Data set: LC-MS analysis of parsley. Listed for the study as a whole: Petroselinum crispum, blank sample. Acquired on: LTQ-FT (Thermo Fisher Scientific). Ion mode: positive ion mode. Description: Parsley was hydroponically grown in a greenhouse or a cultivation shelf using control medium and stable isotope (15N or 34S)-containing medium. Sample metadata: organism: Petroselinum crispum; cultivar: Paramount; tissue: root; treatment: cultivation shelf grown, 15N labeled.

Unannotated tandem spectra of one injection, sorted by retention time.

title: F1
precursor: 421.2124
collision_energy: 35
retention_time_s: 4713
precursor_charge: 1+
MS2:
193.153; 6%
209.047; 6%
223.080; 7%
224.959; 7%
227.101; 12%
253.083; 6%
269.148; 6%
273.149; 50%
275.272; 6%
291.193; 22%
309.308; 7%
357.317; 9%
375.341; 30%
377.283; 8%
385.353; 23%
393.343; 9%
402.248; 10%
403.341; 100%

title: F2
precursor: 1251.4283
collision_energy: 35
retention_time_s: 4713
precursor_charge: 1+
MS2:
543.259; 37%
629.372; 32%
639.525; 32%
911.075; 100%
946.822; 54%
947.597; 32%
960.220; 44%
963.154; 32%
1084.392; 32%
1112.206; 63%
1175.389; 34%

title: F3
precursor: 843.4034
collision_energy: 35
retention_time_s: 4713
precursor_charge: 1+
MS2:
343.215; 3%
371.250; 10%
372.253; 4%
413.298; 4%
501.263; 9%
509.280; 5%
519.312; 4%
565.318; 15%
566.418; 4%
591.346; 7%
609.197; 7%
695.312; 16%
696.381; 5%
713.293; 100%
714.352; 36%
767.392; 17%
768.486; 9%
825.402; 5%

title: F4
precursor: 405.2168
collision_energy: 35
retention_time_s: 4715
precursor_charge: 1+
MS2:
235.135; 4%
253.130; 22%
263.183; 4%
275.218; 8%
293.194; 5%
341.301; 5%
349.311; 7%
359.262; 11%
369.255; 11%
376.408; 3%
377.290; 36%
387.237; 100%

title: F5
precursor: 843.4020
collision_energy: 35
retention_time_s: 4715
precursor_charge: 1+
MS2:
361.078; 4%
371.266; 10%
413.313; 6%
501.361; 7%
509.257; 6%
519.177; 4%
565.378; 15%
591.516; 4%
609.274; 7%
695.380; 11%
713.190; 100%
766.905; 6%
767.569; 17%
825.414; 5%

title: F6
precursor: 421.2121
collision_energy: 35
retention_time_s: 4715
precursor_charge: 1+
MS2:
138.965; 6%
209.074; 6%
223.086; 10%
225.109; 5%
227.117; 14%
251.065; 9%
253.084; 5%
269.078; 5%
273.209; 44%
275.310; 6%
291.148; 20%
309.142; 6%
357.190; 7%
359.215; 5%
375.375; 23%
385.348; 23%
393.388; 7%
403.149; 100%

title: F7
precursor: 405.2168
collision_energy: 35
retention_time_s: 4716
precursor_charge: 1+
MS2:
253.067; 18%
254.110; 4%
263.051; 4%
275.229; 7%
281.145; 3%
293.145; 5%
341.264; 4%
349.295; 4%
359.304; 9%
360.388; 4%
369.304; 6%
370.305; 4%
377.278; 33%
378.323; 13%
387.264; 100%
388.251; 38%

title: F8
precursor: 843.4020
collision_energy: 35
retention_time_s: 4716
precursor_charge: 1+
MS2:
371.236; 11%
413.322; 5%
501.299; 7%
509.120; 4%
519.321; 4%
565.346; 14%
566.490; 4%
591.412; 5%
609.255; 8%
610.287; 4%
695.311; 14%
696.312; 5%
713.273; 100%
714.366; 35%
767.381; 17%
768.466; 9%
825.365; 4%

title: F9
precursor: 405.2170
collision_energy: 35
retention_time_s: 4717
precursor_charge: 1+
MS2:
235.123; 3%
253.209; 18%
263.183; 4%
275.208; 8%
293.088; 5%
341.257; 5%
349.321; 7%
359.379; 10%
369.273; 9%
377.231; 39%
387.215; 100%

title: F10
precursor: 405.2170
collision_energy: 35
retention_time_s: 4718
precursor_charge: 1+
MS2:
235.124; 4%
253.109; 17%
263.116; 4%
275.255; 8%
293.237; 4%
341.301; 4%
349.318; 5%
359.332; 9%
369.255; 7%
377.314; 33%
378.321; 8%
387.285; 100%
388.275; 25%

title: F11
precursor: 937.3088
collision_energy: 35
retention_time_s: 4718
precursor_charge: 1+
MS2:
518.149; 21%
569.428; 31%
602.603; 47%
607.169; 23%
659.425; 33%
695.453; 27%
724.524; 45%
740.598; 31%
753.279; 27%
756.432; 42%
759.093; 21%
770.124; 49%
798.297; 29%
817.200; 27%
861.160; 27%
877.020; 23%
889.866; 33%
919.470; 100%

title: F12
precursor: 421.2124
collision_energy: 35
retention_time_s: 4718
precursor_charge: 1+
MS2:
139.009; 6%
191.016; 5%
209.011; 5%
223.069; 8%
227.113; 14%
251.053; 8%
253.130; 6%
269.178; 5%
273.201; 46%
275.330; 6%
291.093; 23%
309.235; 7%
357.368; 9%
375.261; 23%
385.283; 24%
393.366; 10%
402.334; 10%
403.288; 100%

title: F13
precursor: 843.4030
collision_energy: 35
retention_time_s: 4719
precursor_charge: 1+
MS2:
371.214; 12%
372.394; 4%
387.164; 5%
413.248; 6%
501.276; 7%
509.231; 5%
519.312; 5%
565.337; 17%
566.459; 7%
591.404; 6%
609.385; 8%
695.305; 15%
696.399; 6%
713.300; 100%
714.299; 38%
767.436; 20%
768.376; 10%
825.552; 6%

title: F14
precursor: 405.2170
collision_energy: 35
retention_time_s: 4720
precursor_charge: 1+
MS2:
253.167; 17%
263.200; 4%
275.271; 7%
293.204; 5%
341.286; 4%
349.362; 5%
359.332; 9%
369.299; 8%
377.320; 35%
378.430; 4%
387.263; 100%
388.300; 13%

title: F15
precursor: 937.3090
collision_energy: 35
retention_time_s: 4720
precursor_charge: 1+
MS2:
569.416; 100%
663.395; 22%
728.369; 16%
763.215; 20%
765.460; 18%
775.795; 15%
799.439; 47%
807.310; 69%
816.178; 20%
848.471; 29%
850.919; 16%
857.235; 19%
861.701; 18%
873.663; 22%
875.636; 18%
891.996; 29%
918.829; 35%
919.613; 60%

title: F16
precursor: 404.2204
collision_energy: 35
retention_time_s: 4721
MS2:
251.095; 11%
252.184; 27%
273.146; 6%
274.287; 8%
275.202; 5%
291.288; 5%
292.201; 7%
305.083; 7%
340.208; 5%
348.312; 7%
358.268; 14%
359.325; 6%
368.243; 10%
375.266; 5%
376.265; 48%
385.383; 17%
386.288; 100%
387.269; 41%

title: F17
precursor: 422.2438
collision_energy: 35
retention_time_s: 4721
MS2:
139.017; 6%
190.973; 6%
203.177; 6%
208.963; 10%
223.074; 8%
227.053; 18%
269.114; 7%
273.128; 46%
274.266; 16%
291.229; 20%
309.299; 7%
357.324; 11%
375.217; 22%
376.230; 10%
385.283; 21%
386.297; 16%
403.241; 100%
404.303; 54%

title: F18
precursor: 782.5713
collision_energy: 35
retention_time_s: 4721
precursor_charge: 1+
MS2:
389.352; 27%
411.377; 46%
459.262; 83%
470.019; 26%
603.582; 34%
610.182; 50%
619.988; 31%
677.623; 26%
678.994; 29%
695.682; 36%
721.419; 29%
722.666; 27%
737.597; 36%
738.317; 31%
743.261; 26%
764.169; 100%
765.434; 65%
773.287; 74%

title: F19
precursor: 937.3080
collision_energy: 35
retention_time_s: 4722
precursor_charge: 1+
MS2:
369.176; 33%
459.449; 17%
569.465; 100%
628.401; 23%
659.416; 23%
679.139; 43%
732.450; 21%
789.365; 18%
799.473; 28%
807.156; 57%
815.429; 24%
817.044; 28%
818.357; 17%
820.732; 40%
893.731; 23%
898.823; 33%
901.317; 26%
919.228; 33%

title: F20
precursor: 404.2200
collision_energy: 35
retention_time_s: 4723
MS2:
251.023; 13%
252.088; 23%
273.224; 6%
274.194; 9%
291.144; 6%
292.162; 9%
305.204; 10%
341.311; 5%
348.402; 7%
357.382; 5%
358.375; 14%
368.168; 9%
369.261; 5%
375.317; 6%
376.331; 49%
385.448; 29%
386.271; 100%
387.334; 40%

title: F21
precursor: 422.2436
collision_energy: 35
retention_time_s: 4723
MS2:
138.992; 6%
191.032; 7%
209.090; 8%
223.128; 7%
227.023; 14%
269.030; 6%
273.102; 42%
274.141; 17%
291.146; 18%
292.264; 8%
357.369; 8%
375.298; 21%
376.269; 12%
385.261; 24%
386.333; 14%
393.361; 6%
403.270; 100%
404.321; 62%

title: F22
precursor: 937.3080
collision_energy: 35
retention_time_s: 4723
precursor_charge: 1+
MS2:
518.352; 21%
525.334; 17%
569.120; 100%
570.533; 47%
578.487; 20%
627.398; 17%
654.375; 21%
679.123; 21%
693.857; 17%
750.364; 21%
799.408; 73%
817.070; 72%
834.590; 18%
849.734; 31%
855.411; 21%
901.808; 25%
919.573; 29%
920.434; 44%

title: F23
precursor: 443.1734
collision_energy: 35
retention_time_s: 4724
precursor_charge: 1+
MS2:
231.190; 3%
307.112; 7%
363.338; 3%
369.074; 5%
381.197; 21%
397.246; 16%
399.315; 49%
425.286; 100%

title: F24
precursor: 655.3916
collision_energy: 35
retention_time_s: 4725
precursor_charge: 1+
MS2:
205.082; 12%
261.231; 18%
405.433; 11%
444.708; 18%
463.361; 21%
515.690; 19%
531.246; 11%
541.787; 16%
543.330; 26%
582.034; 12%
583.591; 13%
597.494; 9%
608.992; 14%
611.497; 12%
622.482; 17%
636.578; 86%
637.515; 100%
643.534; 12%

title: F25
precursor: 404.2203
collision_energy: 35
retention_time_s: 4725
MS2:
234.178; 6%
251.090; 10%
252.145; 20%
273.318; 5%
274.232; 8%
275.244; 5%
292.291; 6%
305.095; 8%
340.273; 5%
341.320; 4%
348.357; 6%
358.248; 15%
359.383; 4%
368.319; 8%
369.247; 5%
376.339; 47%
386.291; 100%
387.292; 38%

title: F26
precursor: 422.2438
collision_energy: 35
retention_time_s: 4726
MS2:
209.092; 9%
223.012; 6%
226.992; 18%
251.164; 8%
253.127; 8%
269.159; 7%
273.177; 47%
274.250; 14%
291.207; 24%
292.241; 7%
357.341; 10%
375.243; 25%
376.319; 10%
385.266; 27%
386.249; 14%
393.430; 11%
403.238; 100%
404.253; 51%

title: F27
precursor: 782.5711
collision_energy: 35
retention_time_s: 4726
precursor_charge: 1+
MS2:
397.103; 20%
431.340; 31%
459.406; 31%
487.508; 40%
495.604; 20%
520.961; 34%
528.503; 31%
530.527; 25%
541.246; 21%
556.469; 50%
626.490; 78%
643.352; 36%
663.516; 53%
683.311; 31%
705.598; 23%
718.347; 26%
723.791; 100%
763.809; 48%

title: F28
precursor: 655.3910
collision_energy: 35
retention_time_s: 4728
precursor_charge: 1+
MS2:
327.204; 8%
335.300; 6%
339.392; 8%
353.406; 6%
364.347; 6%
381.386; 6%
386.124; 6%
407.385; 7%
501.826; 7%
515.915; 13%
527.754; 6%
553.598; 15%
581.333; 7%
595.410; 17%
598.966; 12%
608.842; 8%
636.675; 100%
637.650; 24%

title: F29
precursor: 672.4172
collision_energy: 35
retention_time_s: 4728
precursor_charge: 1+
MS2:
231.195; 50%
347.344; 68%
460.094; 83%
481.141; 41%
484.412; 61%
550.051; 45%
563.369; 45%
580.816; 78%
581.876; 49%
590.734; 71%
596.937; 93%
602.358; 100%
610.769; 41%
612.473; 56%
627.694; 49%
637.522; 52%
653.898; 64%
662.977; 98%

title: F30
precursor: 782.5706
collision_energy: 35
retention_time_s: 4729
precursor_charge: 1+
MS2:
455.438; 19%
529.361; 53%
540.251; 27%
556.329; 82%
608.263; 30%
624.330; 26%
626.579; 46%
631.983; 40%
653.811; 32%
678.597; 100%
694.474; 49%
696.337; 28%
711.663; 28%
723.549; 36%
736.317; 36%
736.932; 34%
764.154; 99%
765.210; 47%

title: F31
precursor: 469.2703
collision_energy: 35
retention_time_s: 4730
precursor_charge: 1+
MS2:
339.396; 3%
387.274; 11%
405.233; 96%
419.388; 5%
437.317; 100%
451.386; 7%

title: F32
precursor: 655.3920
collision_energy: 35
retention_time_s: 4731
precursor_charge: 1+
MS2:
272.202; 14%
294.998; 13%
351.141; 14%
389.314; 14%
390.677; 15%
397.467; 13%
441.108; 16%
462.731; 19%
470.437; 15%
498.573; 16%
561.136; 17%
573.694; 16%
609.118; 15%
612.172; 16%
632.004; 16%
636.033; 29%
636.751; 100%
637.530; 46%

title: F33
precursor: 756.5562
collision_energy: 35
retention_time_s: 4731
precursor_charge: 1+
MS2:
351.200; 27%
381.316; 17%
399.280; 12%
426.399; 14%
443.106; 37%
444.423; 36%
478.308; 16%
500.439; 44%
537.457; 12%
608.614; 14%
614.911; 24%
671.541; 19%
693.483; 14%
695.382; 17%
711.486; 35%
712.519; 20%
737.584; 100%
738.630; 44%

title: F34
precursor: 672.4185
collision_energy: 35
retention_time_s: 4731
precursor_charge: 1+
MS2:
331.218; 69%
351.233; 25%
439.324; 27%
459.489; 25%
460.761; 17%
506.611; 17%
599.737; 25%
602.398; 21%
609.384; 28%
626.329; 87%
630.397; 35%
634.229; 27%
637.255; 42%
640.829; 18%
653.165; 17%
654.269; 23%
655.165; 100%
661.672; 48%

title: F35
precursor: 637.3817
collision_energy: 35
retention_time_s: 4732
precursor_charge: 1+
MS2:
301.090; 4%
313.343; 100%
359.084; 4%
439.198; 21%
457.325; 77%
475.356; 14%
605.391; 4%
618.644; 3%
619.458; 13%

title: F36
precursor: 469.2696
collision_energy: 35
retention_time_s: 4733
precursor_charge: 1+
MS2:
339.385; 3%
387.253; 11%
405.334; 98%
419.369; 6%
437.232; 100%
451.354; 6%

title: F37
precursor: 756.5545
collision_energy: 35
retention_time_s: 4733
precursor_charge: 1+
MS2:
219.149; 9%
257.199; 13%
351.393; 43%
443.151; 26%
444.328; 19%
455.315; 11%
500.527; 27%
576.472; 11%
597.159; 16%
614.622; 18%
615.468; 11%
616.386; 11%
632.621; 20%
712.491; 17%
724.817; 14%
727.355; 19%
737.646; 19%
738.478; 100%

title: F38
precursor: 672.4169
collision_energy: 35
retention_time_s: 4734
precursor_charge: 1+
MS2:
240.255; 42%
417.191; 36%
439.879; 30%
474.562; 28%
475.377; 71%
486.178; 50%
497.276; 44%
510.257; 47%
515.390; 30%
520.099; 28%
569.136; 36%
575.156; 87%
593.852; 51%
637.370; 42%
642.060; 27%
653.365; 45%
654.548; 89%
655.465; 100%

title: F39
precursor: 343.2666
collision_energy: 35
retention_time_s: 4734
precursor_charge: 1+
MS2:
307.300; 3%
325.278; 100%

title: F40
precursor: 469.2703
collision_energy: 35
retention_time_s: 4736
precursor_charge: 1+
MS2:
387.254; 11%
405.320; 91%
419.276; 7%
437.254; 100%
451.290; 7%

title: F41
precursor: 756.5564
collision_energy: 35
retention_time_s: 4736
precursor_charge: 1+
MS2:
352.409; 52%
368.436; 46%
461.494; 28%
500.594; 24%
562.792; 26%
571.855; 29%
599.993; 70%
613.939; 24%
617.513; 35%
626.490; 100%
630.277; 28%
657.377; 39%
697.566; 30%
699.312; 24%
710.126; 92%
718.284; 28%
737.543; 85%
738.684; 67%

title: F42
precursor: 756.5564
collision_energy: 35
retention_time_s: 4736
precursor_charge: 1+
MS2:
277.137; 18%
308.217; 14%
370.415; 15%
397.386; 15%
563.073; 16%
584.809; 13%
600.560; 18%
613.566; 14%
644.314; 12%
653.695; 15%
667.415; 25%
681.192; 22%
711.469; 13%
719.457; 18%
724.408; 21%
729.328; 12%
738.562; 28%
739.636; 100%

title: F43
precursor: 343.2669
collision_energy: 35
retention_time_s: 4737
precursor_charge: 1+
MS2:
307.236; 5%
325.376; 100%

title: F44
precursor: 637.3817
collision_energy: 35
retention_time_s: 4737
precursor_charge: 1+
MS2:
301.258; 7%
313.357; 100%
359.383; 6%
373.302; 3%
385.180; 4%
409.417; 5%
439.274; 14%
457.394; 51%
475.360; 12%
505.058; 3%
507.414; 7%
549.104; 3%
619.320; 20%

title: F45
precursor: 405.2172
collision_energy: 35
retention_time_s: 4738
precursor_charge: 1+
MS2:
253.181; 18%
263.065; 5%
275.177; 8%
293.237; 4%
341.233; 5%
349.280; 6%
359.194; 11%
369.297; 10%
377.305; 39%
387.210; 100%

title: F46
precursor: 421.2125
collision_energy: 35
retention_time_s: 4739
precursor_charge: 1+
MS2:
138.896; 6%
141.059; 4%
203.105; 5%
209.002; 6%
223.023; 8%
227.154; 11%
251.105; 6%
269.175; 4%
273.111; 41%
275.257; 5%
291.232; 16%
309.231; 6%
357.267; 8%
375.202; 22%
385.269; 22%
393.322; 7%
402.279; 10%
403.278; 100%

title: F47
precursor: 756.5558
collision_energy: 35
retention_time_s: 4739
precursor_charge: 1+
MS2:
361.098; 28%
383.335; 23%
437.511; 26%
469.193; 25%
491.413; 23%
515.219; 67%
633.469; 76%
667.663; 23%
688.384; 64%
694.686; 36%
711.274; 57%
713.543; 27%
720.841; 57%
733.706; 23%
739.247; 100%
740.038; 81%
747.994; 44%
748.983; 58%

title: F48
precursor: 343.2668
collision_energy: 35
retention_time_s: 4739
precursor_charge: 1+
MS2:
307.268; 4%
325.373; 100%

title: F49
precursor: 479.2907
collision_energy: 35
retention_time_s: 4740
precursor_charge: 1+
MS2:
285.248; 7%
337.380; 100%
347.334; 5%
417.360; 4%
451.318; 6%
460.803; 24%
461.419; 77%

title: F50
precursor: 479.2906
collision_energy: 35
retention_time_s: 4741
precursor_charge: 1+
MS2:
337.272; 93%
417.150; 6%
451.189; 5%
461.327; 100%

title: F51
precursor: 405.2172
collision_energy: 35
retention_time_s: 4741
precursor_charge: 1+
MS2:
235.150; 4%
253.175; 18%
263.135; 4%
275.263; 10%
293.216; 4%
341.325; 6%
349.403; 5%
359.188; 11%
369.289; 12%
377.240; 37%
386.185; 4%
387.274; 100%

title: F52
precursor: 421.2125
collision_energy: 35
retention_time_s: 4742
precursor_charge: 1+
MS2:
208.928; 5%
223.120; 6%
227.109; 10%
251.068; 8%
253.105; 8%
269.216; 5%
273.225; 41%
275.165; 6%
291.239; 16%
341.224; 4%
349.189; 5%
357.254; 6%
359.174; 5%
375.306; 25%
385.338; 20%
393.267; 10%
402.430; 9%
403.268; 100%

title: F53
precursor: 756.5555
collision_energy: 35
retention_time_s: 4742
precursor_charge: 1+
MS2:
306.218; 7%
311.326; 7%
380.989; 10%
478.519; 8%
496.586; 10%
500.517; 6%
515.384; 15%
517.505; 7%
596.685; 6%
598.287; 7%
600.607; 16%
601.313; 13%
619.514; 7%
640.029; 6%
697.956; 6%
707.207; 10%
739.448; 100%
741.358; 6%

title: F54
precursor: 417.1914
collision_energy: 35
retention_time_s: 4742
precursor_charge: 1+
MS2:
147.097; 15%
157.048; 11%
158.911; 20%
161.116; 13%
171.114; 22%
185.097; 13%
199.058; 12%
209.193; 14%
223.156; 17%
227.145; 13%
231.118; 20%
265.088; 16%
287.287; 14%
305.165; 12%
319.150; 13%
329.269; 14%
355.161; 19%
399.311; 100%

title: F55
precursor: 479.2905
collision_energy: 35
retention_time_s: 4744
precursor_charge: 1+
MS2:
263.245; 4%
337.339; 86%
417.139; 3%
461.330; 100%

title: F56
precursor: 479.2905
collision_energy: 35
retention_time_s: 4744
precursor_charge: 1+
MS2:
337.273; 71%
417.290; 4%
418.270; 4%
461.253; 100%
462.271; 67%

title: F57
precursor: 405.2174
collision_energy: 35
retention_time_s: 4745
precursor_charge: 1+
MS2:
253.105; 19%
263.113; 4%
275.206; 10%
281.148; 6%
293.165; 4%
341.198; 12%
349.318; 7%
359.311; 10%
369.312; 9%
377.295; 40%
387.359; 100%

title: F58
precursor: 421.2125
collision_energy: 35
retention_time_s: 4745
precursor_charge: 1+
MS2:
197.048; 5%
200.967; 5%
227.054; 8%
237.115; 6%
245.249; 5%
251.105; 6%
253.075; 6%
273.155; 38%
275.180; 6%
291.278; 10%
309.189; 5%
357.200; 6%
359.316; 5%
375.324; 19%
385.289; 17%
393.336; 9%
402.772; 25%
403.393; 100%

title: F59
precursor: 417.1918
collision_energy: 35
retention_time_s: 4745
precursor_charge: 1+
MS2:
132.929; 12%
156.964; 15%
171.166; 13%
181.040; 14%
185.032; 11%
187.152; 12%
223.157; 13%
227.153; 14%
231.045; 11%
241.236; 12%
257.099; 11%
259.283; 12%
287.178; 21%
329.214; 12%
333.127; 11%
355.301; 12%
371.162; 16%
399.279; 100%

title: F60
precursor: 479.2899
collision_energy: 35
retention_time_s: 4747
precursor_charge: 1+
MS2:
263.217; 4%
337.299; 79%
338.321; 32%
417.176; 6%
461.272; 100%
462.339; 44%
